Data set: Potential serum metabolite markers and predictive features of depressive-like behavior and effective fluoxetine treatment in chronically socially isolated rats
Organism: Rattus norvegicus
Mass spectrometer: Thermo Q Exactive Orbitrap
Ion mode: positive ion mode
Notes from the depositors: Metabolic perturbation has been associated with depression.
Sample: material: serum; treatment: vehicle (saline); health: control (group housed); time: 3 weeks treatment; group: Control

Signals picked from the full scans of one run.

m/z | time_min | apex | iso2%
137.1009 | 16.94 | 1.0e5 | -
301.2310 | 16.94 | 9.3e4 | -
527.2498 | 16.94 | 9.1e4 | -
242.0577 | 16.94 | 8.5e4 | -
60.0809 | 16.94 | 7.7e4 | -
184.1075 | 16.94 | 7.7e4 | -
171.1124 | 16.94 | 6.7e4 | -
337.1809 | 16.94 | 6.6e4 | -
227.0834 | 16.94 | 6.2e4 | -
786.5963 | 16.94 | 4.6e4 | -
82.0650 | 16.94 | 4.3e4 | -
128.0618 | 16.94 | 3.8e4 | -
810.5961 | 16.94 | 3.7e4 | -
189.0461 | 16.94 | 3.6e4 | -
140.0814 | 16.94 | 3.6e4 | -
518.3195 | 16.94 | 2.9e4 | -
199.0901 | 16.94 | 2.8e4 | -
75.0633 | 16.94 | 2.8e4 | -
83.0446 | 16.94 | 2.5e4 | -
391.1836 | 16.94 | 2.4e4 | -
83.0684 | 16.99 | 7.2e4 | -
171.0761 | 16.99 | 2.5e4 | -
128.0703 | 17.05 | 7.0e5 | -
351.2113 | 17.05 | 5.9e4 | -
170.1282 | 17.05 | 4.6e4 | -
123.0913 | 17.05 | 4.5e4 | -
173.1283 | 17.05 | 4.1e4 | -
116.0790 | 17.05 | 2.0e4 | -
205.1542 | 17.10 | 7.0e5 | -
123.5940 | 17.10 | 3.6e5 | -
229.1540 | 17.10 | 6.1e4 | -
275.2068 | 17.10 | 2.9e4 | -
632.8147 | 17.10 | 2.3e4 | -
241.1288 | 17.16 | 1.0e6 | -
260.1961 | 17.16 | 9.5e4 | -
188.1150 | 17.16 | 6.0e4 | -
121.0682 | 17.16 | 5.4e4 | -
117.1020 | 17.16 | 4.5e4 | -
223.1061 | 17.16 | 2.5e4 | -
128.0703 | 17.21 | 6.2e5 | -
130.1588 | 17.21 | 5.5e5 | -
204.1338 | 17.21 | 3.5e5 | -
226.1156 | 17.21 | 2.2e5 | -
279.2018 | 17.21 | 4.2e4 | -
582.2916 | 17.21 | 3.3e4 | -
140.0704 | 17.21 | 2.6e4 | -
368.4238 | 17.21 | 2.0e4 | -
164.0736 | 17.27 | 6.0e5 | -
265.1863 | 17.27 | 5.7e5 | -
155.0787 | 17.27 | 2.9e5 | -
144.1381 | 17.27 | 2.9e5 | -
134.0939 | 17.27 | 1.9e5 | -
233.0213 | 17.27 | 1.3e5 | -
319.1053 | 17.27 | 1.1e5 | -
157.0969 | 17.27 | 3.9e4 | -
103.0581 | 17.27 | 2.3e4 | -
83.0723 | 17.27 | 2.0e4 | -
165.0464 | 17.27 | 1.9e4 | -
144.1492 | 17.32 | 5.7e5 | -
84.0572 | 17.32 | 4.9e5 | -
177.0606 | 17.32 | 4.6e5 | -
331.1318 | 17.32 | 1.1e5 | -
211.1414 | 17.32 | 5.6e4 | -
341.0872 | 17.32 | 5.4e4 | -
228.1700 | 17.32 | 4.8e4 | -
128.1431 | 17.32 | 3.3e4 | -
156.0717 | 17.32 | 2.2e4 | -
64.0159 | 17.38 | 8.6e5 | -
114.0660 | 17.38 | 6.0e5 | -
244.1285 | 17.38 | 3.4e5 | -
187.1803 | 17.38 | 4.6e4 | -
255.0030 | 17.38 | 3.3e4 | -
203.2226 | 17.38 | 2.9e4 | -
133.0633 | 17.38 | 2.3e4 | -
582.7932 | 17.38 | 2.2e4 | -
92.1100 | 17.38 | 2.0e4 | -
85.0759 | 17.38 | 2.0e4 | -
201.0723 | 17.38 | 2.0e4 | -
104.1068 | 17.43 | 1.5e6 | -
90.0911 | 17.43 | 7.8e5 | -
74.0599 | 17.43 | 6.1e5 | -
60.0558 | 17.43 | 3.7e5 | -
153.1132 | 17.43 | 2.4e5 | -
133.1050 | 17.43 | 7.9e4 | -
136.0866 | 17.43 | 3.2e4 | -
164.0665 | 17.43 | 2.9e4 | -
127.0863 | 17.43 | 2.8e4 | -
178.0859 | 17.43 | 2.6e4 | -
99.0915 | 17.43 | 2.3e4 | -
151.0859 | 17.43 | 2.1e4 | -
129.1020 | 17.49 | 4.2e5 | -
83.0520 | 17.49 | 5.9e4 | -
145.0969 | 17.49 | 5.2e4 | -
82.9448 | 17.49 | 2.3e4 | -
167.0893 | 17.49 | 1.9e4 | -
141.1132 | 17.54 | 3.4e5 | -
195.1600 | 17.54 | 1.2e5 | -
112.0993 | 17.54 | 5.8e4 | -
213.0977 | 17.54 | 4.8e4 | -
129.0737 | 17.54 | 4.3e4 | -
156.0418 | 17.54 | 4.0e4 | -
154.0495 | 17.54 | 2.5e4 | -
160.0754 | 17.54 | 2.3e4 | -
151.0305 | 17.54 | 2.2e4 | -
120.0806 | 17.60 | 1.5e5 | -
150.0580 | 17.60 | 9.6e4 | -
146.0598 | 17.60 | 4.0e4 | -
177.0462 | 17.60 | 2.4e4 | -
94.0619 | 17.60 | 2.1e4 | -
260.1706 | 17.65 | 2.2e4 | -
209.9456 | 17.71 | 3.2e4 | -
174.1121 | 17.71 | 2.1e4 | -
170.1648 | 17.76 | 3.8e5 | -
163.1073 | 17.76 | 2.0e5 | -
148.0965 | 17.76 | 2.9e4 | -
137.0707 | 17.76 | 2.8e4 | -
141.0656 | 17.76 | 2.8e4 | -
520.3104 | 17.76 | 2.4e4 | -
224.0647 | 17.76 | 1.9e4 | -
134.0598 | 17.82 | 2.3e4 | -
136.0480 | 17.82 | 2.3e4 | -
380.2547 | 17.82 | 2.2e4 | -
193.1431 | 17.82 | 2.0e4 | -
221.0917 | 17.82 | 1.9e4 | -
210.1597 | 17.87 | 6.2e4 | -
238.0888 | 17.87 | 5.2e4 | -
178.1222 | 17.87 | 5.0e4 | -
257.3026 | 17.87 | 2.5e4 | -
168.0765 | 17.87 | 2.4e4 | -
172.0576 | 17.87 | 2.4e4 | -
151.6253 | 17.93 | 4.4e5 | -
295.1492 | 17.93 | 1.6e5 | -
88.0504 | 17.93 | 4.4e4 | -
100.0789 | 17.93 | 3.1e4 | -
100.0725 | 17.93 | 2.6e4 | -
317.1312 | 17.93 | 2.4e4 | -
189.1343 | 17.98 | 2.3e5 | -
69.0447 | 17.98 | 1.2e5 | -
158.9638 | 17.98 | 1.0e5 | -
113.0595 | 17.98 | 2.4e4 | -
144.0805 | 17.98 | 2.4e4 | -
75.0570 | 17.98 | 2.2e4 | -
89.0594 | 17.98 | 2.2e4 | -
242.9248 | 17.98 | 2.2e4 | -
200.2369 | 17.98 | 2.1e4 | -
141.1132 | 18.03 | 3.0e5 | -
114.0911 | 18.03 | 2.7e5 | -
165.0464 | 18.03 | 2.5e4 | -
118.0861 | 18.09 | 1.5e6 | -
146.1649 | 18.09 | 1.2e6 | -
83.0577 | 18.09 | 4.1e5 | -
60.0558 | 18.09 | 3.7e5 | -
276.1658 | 18.09 | 8.7e4 | -
259.2125 | 18.09 | 3.5e4 | -
130.1418 | 18.09 | 2.1e4 | -
304.1744 | 18.09 | 1.9e4 | -
331.1467 | 18.14 | 6.6e5 | -
232.1399 | 18.14 | 5.3e5 | -
128.0704 | 18.14 | 5.1e5 | -
291.1543 | 18.14 | 4.6e5 | -
353.1286 | 18.14 | 1.5e5 | -
317.1789 | 18.14 | 1.1e5 | -
273.1438 | 18.14 | 6.9e4 | -
189.0729 | 18.14 | 6.7e4 | -
246.1329 | 18.14 | 3.9e4 | -
230.2110 | 18.14 | 3.6e4 | -
155.0812 | 18.14 | 2.8e4 | -
151.0863 | 18.14 | 2.7e4 | -
139.0976 | 18.20 | 4.8e5 | -
122.0711 | 18.20 | 5.3e4 | -
164.9298 | 18.31 | 2.0e4 | -
141.1132 | 18.36 | 2.9e5 | -
135.0026 | 18.36 | 1.2e5 | -
138.0659 | 18.36 | 2.0e4 | -
88.0755 | 18.42 | 1.2e6 | -
90.0912 | 18.42 | 6.8e5 | -
123.0550 | 18.42 | 6.7e5 | -
128.0703 | 18.42 | 4.2e5 | -
248.1597 | 18.42 | 6.7e4 | -
239.0966 | 18.42 | 3.4e4 | -
152.0258 | 18.42 | 2.9e4 | -
270.9768 | 18.42 | 2.8e4 | -
206.1515 | 18.48 | 1.0e6 | -
61.0398 | 18.48 | 8.8e5 | -
64.0159 | 18.48 | 8.5e5 | -
104.0704 | 18.48 | 2.4e5 | -
90.9765 | 18.48 | 2.4e5 | -
226.9509 | 18.48 | 1.1e5 | -
83.0522 | 18.48 | 5.4e4 | -
132.0029 | 18.48 | 3.7e4 | -
182.0088 | 18.48 | 2.5e4 | -
128.0618 | 18.48 | 2.3e4 | -
137.1070 | 18.48 | 2.0e4 | -
118.0860 | 18.53 | 1.5e6 | -
129.1383 | 18.53 | 2.1e5 | -
161.1281 | 18.53 | 9.2e4 | -
216.9223 | 18.53 | 4.6e4 | -
107.9666 | 18.53 | 4.4e4 | -
204.1339 | 18.53 | 2.9e4 | -
158.0809 | 18.53 | 2.3e4 | -
166.0972 | 18.59 | 1.9e4 | -
83.0524 | 18.64 | 4.7e4 | -
83.0804 | 18.64 | 3.7e4 | -
204.1226 | 18.64 | 2.0e4 | -
62.0431 | 18.64 | 1.9e4 | -
156.1492 | 18.70 | 2.6e5 | -
113.1071 | 18.70 | 6.9e4 | -
164.9202 | 18.70 | 3.2e4 | -
150.0911 | 18.70 | 2.5e4 | -
153.1019 | 18.70 | 2.2e4 | -
152.0358 | 18.70 | 1.9e4 | -
72.0807 | 18.75 | 6.5e5 | -
130.1336 | 18.75 | 3.4e5 | -
172.1440 | 18.75 | 4.3e4 | -
173.1155 | 18.75 | 3.8e4 | -
152.9946 | 18.75 | 2.2e4 | -
117.1384 | 18.81 | 1.7e6 | -
95.0602 | 18.81 | 1.7e6 | -
88.0755 | 18.81 | 1.2e6 | -
126.1023 | 18.86 | 7.7e5 | -
90.0912 | 18.86 | 6.9e5 | -
61.0285 | 18.86 | 2.1e5 | -
109.0758 | 18.86 | 2.0e5 | -
112.1118 | 18.86 | 8.9e4 | -
168.0652 | 18.86 | 3.1e4 | -
133.0315 | 18.86 | 2.5e4 | -
362.9250 | 18.86 | 2.4e4 | -
118.1224 | 18.86 | 2.1e4 | -
134.0631 | 18.86 | 2.1e4 | -
123.0913 | 18.92 | 2.9e4 | -
95.0602 | 18.98 | 1.5e6 | -
146.1649 | 18.98 | 1.2e6 | -
143.0812 | 18.98 | 2.9e4 | -
118.0860 | 19.03 | 1.3e6 | -
105.0421 | 19.03 | 7.6e5 | -
252.1256 | 19.03 | 5.4e4 | -
143.1540 | 19.03 | 3.4e4 | -
126.1275 | 19.03 | 2.5e4 | -
210.1120 | 19.03 | 2.1e4 | -
317.2177 | 19.09 | 5.8e4 | -
879.9418 | 19.09 | 5.0e4 | -
879.6898 | 19.09 | 3.3e4 | -
121.9742 | 19.09 | 1.9e4 | -
874.6969 | 19.14 | 3.8e5 | -
874.4463 | 19.14 | 3.1e5 | -
874.1952 | 19.14 | 2.0e5 | -
880.1919 | 19.14 | 6.9e4 | -
188.1754 | 19.20 | 1.2e6 | -
174.1597 | 19.25 | 2.8e4 | -
146.1649 | 19.31 | 1.2e6 | -
64.0159 | 19.31 | 8.2e5 | -
84.0572 | 19.31 | 3.8e5 | -
141.1132 | 19.31 | 2.9e5 | -
213.9825 | 19.31 | 2.2e4 | -
238.0817 | 19.31 | 2.0e4 | -
114.0660 | 19.36 | 5.4e5 | -
102.0548 | 19.36 | 2.6e5 | -
195.1376 | 19.36 | 2.1e4 | -
232.1397 | 19.42 | 3.6e4 | -
83.0408 | 19.42 | 3.6e4 | -
112.0867 | 19.47 | 4.8e5 | -
90.0912 | 19.53 | 6.9e5 | -
80.9478 | 19.53 | 6.7e4 | -
277.2000 | 19.53 | 1.9e4 | -
136.0754 | 19.59 | 5.7e4 | -
269.2103 | 19.59 | 2.3e4 | -
133.0632 | 19.59 | 2.0e4 | -
118.0860 | 19.64 | 1.4e6 | -
130.1588 | 19.64 | 6.8e5 | -
123.0550 | 19.64 | 6.8e5 | -
171.1488 | 19.64 | 4.2e5 | -
130.0860 | 19.64 | 4.1e5 | -
102.0548 | 19.64 | 2.8e5 | -
232.1116 | 19.64 | 6.1e4 | -
199.1800 | 19.64 | 6.1e4 | -
163.0305 | 19.64 | 4.0e4 | -
128.0815 | 19.64 | 3.8e4 | -
126.0911 | 19.64 | 3.4e4 | -
161.1281 | 19.64 | 2.9e4 | -
810.5960 | 19.64 | 2.3e4 | -
225.1956 | 19.64 | 2.2e4 | -
125.0150 | 19.69 | 4.0e5 | -
215.0347 | 19.69 | 2.5e5 | -
112.0820 | 19.69 | 1.7e5 | -
125.1071 | 19.69 | 1.1e5 | -
154.0859 | 19.69 | 2.7e4 | -
96.0571 | 19.69 | 2.6e4 | -
195.0873 | 19.69 | 2.4e4 | -
112.0797 | 19.69 | 2.2e4 | -
113.0900 | 19.75 | 1.6e6 | -
84.0572 | 19.75 | 4.3e5 | -
113.0837 | 19.75 | 3.2e5 | -
103.1227 | 19.75 | 3.0e5 | -
136.0867 | 19.75 | 1.6e5 | -
217.0329 | 19.75 | 1.2e5 | -
134.0689 | 19.75 | 4.6e4 | -
68.0495 | 19.75 | 3.5e4 | -
122.0598 | 19.75 | 2.3e4 | -
139.1227 | 19.75 | 2.2e4 | -
192.1015 | 19.75 | 2.1e4 | -
188.1754 | 19.80 | 1.2e6 | -
64.0159 | 19.80 | 6.9e5 | -
148.0754 | 19.80 | 1.9e4 | -
238.0809 | 19.80 | 1.9e4 | -
86.0962 | 19.86 | 1.6e6 | -
125.9857 | 19.86 | 2.6e5 | -
205.0411 | 19.86 | 2.0e4 | -
60.0446 | 19.91 | 2.7e5 | -
264.9600 | 19.91 | 3.1e4 | -
89.0594 | 19.91 | 2.3e4 | -
83.0576 | 19.97 | 3.9e5 | -
159.1489 | 19.97 | 2.0e5 | -
104.1068 | 20.02 | 1.6e6 | -
111.0390 | 20.02 | 2.2e4 | -
102.0336 | 20.08 | 3.1e5 | -
180.0440 | 20.08 | 2.2e5 | -
171.0053 | 20.08 | 2.2e5 | -
185.0233 | 20.08 | 1.0e5 | -
168.0098 | 20.08 | 6.1e4 | -
124.0755 | 20.08 | 5.5e4 | -
167.0190 | 20.08 | 4.3e4 | -
299.9694 | 20.08 | 4.3e4 | -
83.0805 | 20.08 | 3.9e4 | -
323.9304 | 20.08 | 3.0e4 | -
199.0386 | 20.08 | 2.6e4 | -
184.0025 | 20.08 | 2.4e4 | -
238.0266 | 20.08 | 2.0e4 | -
181.0390 | 20.08 | 2.0e4 | -
139.0176 | 20.13 | 1.5e6 | -
105.0421 | 20.13 | 8.5e5 | -
90.0912 | 20.13 | 7.0e5 | -
125.9857 | 20.13 | 6.3e5 | -
84.0572 | 20.13 | 4.3e5 | -
122.5469 | 20.13 | 3.6e5 | -
114.0911 | 20.13 | 3.0e5 | -
222.0545 | 20.13 | 2.9e5 | -
141.1132 | 20.13 | 2.7e5 | -
140.0013 | 20.13 | 2.0e5 | -
227.0334 | 20.13 | 1.8e5 | -
296.9698 | 20.13 | 1.7e5 | -
97.9911 | 20.13 | 1.6e5 | -
186.0182 | 20.13 | 1.5e5 | -
213.0178 | 20.13 | 9.9e4 | -
186.0070 | 20.13 | 9.2e4 | -
174.1598 | 20.13 | 8.3e4 | -
83.0678 | 20.13 | 7.8e4 | -
255.9434 | 20.13 | 6.8e4 | -
124.0584 | 20.13 | 5.2e4 | -
143.9965 | 20.13 | 4.4e4 | -
212.0317 | 20.13 | 4.3e4 | -
225.0288 | 20.13 | 4.1e4 | -
227.0445 | 20.13 | 4.0e4 | -
241.0489 | 20.13 | 3.8e4 | -
310.9855 | 20.13 | 3.5e4 | -
116.0799 | 20.13 | 3.1e4 | -
143.0106 | 20.13 | 2.9e4 | -
81.5201 | 20.13 | 2.7e4 | -
269.9589 | 20.13 | 2.5e4 | -
238.1149 | 20.13 | 2.4e4 | -
154.0046 | 20.13 | 2.4e4 | -
130.1418 | 20.13 | 2.3e4 | -
209.0362 | 20.13 | 2.2e4 | -
134.0710 | 20.13 | 2.1e4 | -
112.0391 | 20.13 | 1.9e4 | -
167.0067 | 20.19 | 6.0e4 | -
84.9591 | 20.19 | 5.5e4 | -
142.0972 | 20.19 | 4.6e4 | -
326.9300 | 20.19 | 3.4e4 | -
240.1007 | 20.19 | 2.3e4 | -
168.0764 | 20.19 | 2.2e4 | -
288.9209 | 20.19 | 2.0e4 | -
157.1333 | 20.19 | 2.0e4 | -
132.1017 | 20.24 | 7.1e5 | -
193.9733 | 20.24 | 1.5e5 | -
340.9959 | 20.24 | 4.8e4 | -
102.5353 | 20.24 | 2.7e4 | -
312.9421 | 20.30 | 3.8e4 | -
123.0486 | 20.30 | 3.8e4 | -
200.0338 | 20.30 | 3.2e4 | -
200.0225 | 20.30 | 3.2e4 | -
169.0165 | 20.30 | 3.0e4 | -
118.0860 | 20.35 | 1.3e6 | -
103.1227 | 20.35 | 8.4e5 | -
114.0660 | 20.35 | 4.7e5 | -
220.9341 | 20.35 | 5.1e4 | -
207.9889 | 20.35 | 3.0e4 | -
136.0479 | 20.35 | 2.5e4 | -
145.0969 | 20.35 | 2.0e4 | -
184.1441 | 20.35 | 1.9e4 | -
88.0755 | 20.41 | 1.3e6 | -
61.0398 | 20.41 | 8.9e5 | -
123.0550 | 20.41 | 6.8e5 | -
60.0558 | 20.41 | 3.2e5 | -
141.1131 | 20.41 | 2.9e5 | -
96.0442 | 20.41 | 1.9e5 | -
189.0729 | 20.41 | 6.9e4 | -
72.0443 | 20.41 | 2.4e4 | -
190.9788 | 20.41 | 2.3e4 | -
276.1951 | 20.41 | 1.9e4 | -
134.0597 | 20.41 | 1.9e4 | -
